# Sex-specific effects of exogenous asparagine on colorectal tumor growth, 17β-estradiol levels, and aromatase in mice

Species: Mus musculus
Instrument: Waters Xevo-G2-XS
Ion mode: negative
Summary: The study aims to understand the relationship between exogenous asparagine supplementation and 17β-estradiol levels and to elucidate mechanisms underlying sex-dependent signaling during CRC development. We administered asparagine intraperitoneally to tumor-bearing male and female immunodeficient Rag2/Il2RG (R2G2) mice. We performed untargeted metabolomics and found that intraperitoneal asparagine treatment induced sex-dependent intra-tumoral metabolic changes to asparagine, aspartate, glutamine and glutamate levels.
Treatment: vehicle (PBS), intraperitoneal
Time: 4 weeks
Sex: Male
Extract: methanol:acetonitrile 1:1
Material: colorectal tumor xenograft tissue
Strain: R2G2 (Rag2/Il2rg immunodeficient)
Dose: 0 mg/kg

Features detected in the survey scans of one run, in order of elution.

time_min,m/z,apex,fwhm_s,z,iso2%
1.81,842.547,1.6e3,2,-,-
1.81,234.078,1.4e3,3,-,-
1.81,998.620,1.3e3,14,-,-
1.81,964.616,1.2e3,6,-,-
1.81,809.528,1.2e3,8,-,-
1.81,955.593,1.1e3,5,-,-
1.81,941.613,1.1e3,2,-,-
1.81,915.573,9.8e2,5,-,-
1.81,1045.611,9.1e2,9,-,-
1.81,170.995,3.8e3,9,-,-
1.81,857.605,2.4e3,3,-,-
1.81,906.611,1.6e3,3,-,-
1.81,870.700,1.5e3,2,-,-
1.81,891.590,1.5e3,4,-,-
1.81,898.599,1.5e3,3,-,-
1.82,972.615,3.1e3,6,-,-
1.82,837.580,2.9e3,23,-,-
1.82,896.594,2.7e3,10,-,-
1.82,938.576,1.8e3,4,-,-
1.82,730.575,1.2e3,5,-,-
1.82,935.575,1.2e3,7,-,-
1.82,957.614,1.0e3,3,-,-
1.82,941.588,9.9e2,3,-,-
1.82,975.590,9.6e2,3,-,-
1.82,227.064,5.1e3,10,-,-
1.82,896.608,2.7e3,4,-,-
1.82,875.558,2.1e3,16,-,-
1.82,285.203,1.8e3,5,-,-
1.82,161.006,1.8e3,14,-,-
1.82,962.567,9.5e2,8,-,-
1.82,905.604,9.3e2,3,-,-
1.82,748.636,9.1e2,2,-,-
1.83,743.533,3.0e3,3,-,-
1.83,886.544,2.1e3,6,-,-
1.83,974.610,1.9e3,13,1,-
1.83,952.582,1.5e3,8,-,-
1.83,943.613,9.9e2,3,-,-
1.83,170.044,9.2e2,12,-,-
1.83,912.590,4.6e3,16,1,-
1.83,818.561,2.8e3,3,-,-
